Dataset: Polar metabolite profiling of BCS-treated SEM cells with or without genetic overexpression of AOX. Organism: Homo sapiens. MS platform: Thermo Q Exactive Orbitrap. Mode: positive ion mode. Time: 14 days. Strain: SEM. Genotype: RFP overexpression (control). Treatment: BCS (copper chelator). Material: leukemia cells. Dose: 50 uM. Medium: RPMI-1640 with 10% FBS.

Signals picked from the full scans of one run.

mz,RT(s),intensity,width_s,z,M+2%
332.329,162,4.2e5,29,1,-
127.050,162,2.3e5,14,-,-
227.211,162,5.0e4,79,-,-
238.089,162,4.7e4,41,-,-
229.070,162,4.6e4,9,-,-
400.253,162,4.5e4,42,-,-
538.162,162,4.1e4,38,-,-
246.133,164,4.7e4,29,-,-
294.205,164,4.5e4,39,-,-
193.001,164,3.6e4,14,-,-
155.117,164,3.4e4,12,-,-
89.059,165,2.7e5,18,-,-
165.048,165,1.3e5,12,-,-
299.950,165,4.8e4,14,-,-
124.063,165,4.4e4,8,-,-
167.033,167,4.6e4,23,-,-
370.043,167,4.4e4,41,-,-
214.252,167,4.0e4,26,-,-
159.157,167,3.9e4,24,-,-
251.199,167,3.9e4,48,-,-
252.049,167,3.7e4,14,-,-
116.143,167,3.5e4,14,-,-
130.086,168,2.9e5,21,-,-
206.138,168,7.1e4,35,-,-
386.975,168,5.8e4,15,-,-
213.148,168,4.0e4,17,-,-
233.174,168,3.7e4,59,-,-
100.075,170,2.3e5,62,-,-
568.988,170,1.7e5,20,1,-
432.037,170,1.4e5,20,-,-
131.081,170,8.0e4,12,-,-
136.100,170,3.8e4,8,-,-
448.990,170,3.8e4,23,-,-
173.132,170,3.4e4,11,-,-
157.169,171,2.5e5,56,-,-
284.933,171,1.1e5,45,-,-
433.028,171,6.0e4,24,-,-
524.080,171,5.6e4,27,-,-
157.097,171,4.7e4,36,-,-
175.122,171,4.2e4,44,-,-
294.226,171,4.1e4,24,-,-
611.178,171,3.8e4,9,-,-
268.959,173,4.4e5,45,-,-
96.044,173,3.9e4,14,-,-
296.097,174,4.2e5,15,1,73
197.044,174,1.5e5,17,-,-
543.065,174,1.2e5,29,1,-
123.091,174,5.7e4,48,-,-
184.096,174,4.8e4,24,-,-
314.340,174,4.1e4,29,-,-
242.211,174,3.8e4,24,-,-
133.101,174,3.4e4,20,-,-
208.154,176,2.0e5,15,-,-
523.078,176,1.6e5,27,-,-
202.107,176,7.0e4,53,-,-
137.071,176,5.3e4,45,-,-
112.075,176,5.2e4,96,-,-
177.112,176,3.9e4,21,-,-
207.137,176,3.8e4,17,-,-
254.211,176,3.6e4,8,-,-
202.180,177,2.5e5,27,-,-
102.055,177,1.7e5,18,-,-
180.065,177,6.8e4,18,-,-
199.107,177,5.5e4,17,-,-
256.092,177,5.3e4,11,-,-
217.092,177,5.1e4,9,-,-
103.955,177,4.4e4,23,-,-
115.050,177,3.7e4,18,-,-
414.004,177,3.7e4,35,-,-
174.148,177,3.4e4,11,-,-
89.071,179,4.8e4,14,-,-
146.980,180,2.6e5,48,-,-
647.454,180,1.3e5,163,-,-
174.204,180,5.8e4,65,-,-
355.979,180,4.9e4,23,-,-
199.096,180,4.3e4,51,-,-
83.060,182,4.6e5,17,-,-
155.081,182,3.2e5,15,-,-
190.107,182,1.6e5,125,-,-
134.081,182,7.8e4,18,-,-
394.350,182,5.7e4,159,-,-
75.055,182,4.4e4,68,-,-
308.278,182,4.1e4,27,-,-
116.143,182,3.8e4,15,-,-
355.061,184,1.1e5,15,-,-
210.112,184,3.7e4,11,-,-
90.055,185,7.0e4,20,-,-
365.205,185,4.9e4,129,-,-
212.127,185,4.3e4,48,-,-
304.247,185,3.5e4,24,-,-
475.072,187,1.4e5,21,-,-
127.086,187,9.2e4,17,-,-
159.185,187,7.8e4,87,-,-
169.133,187,5.7e4,24,-,-
138.055,187,5.6e4,85,-,-
367.092,187,4.8e4,36,-,-
506.255,187,4.2e4,23,-,-
252.122,187,3.6e4,12,-,-
203.175,188,1.5e5,41,-,-
761.984,188,1.3e5,18,1,-
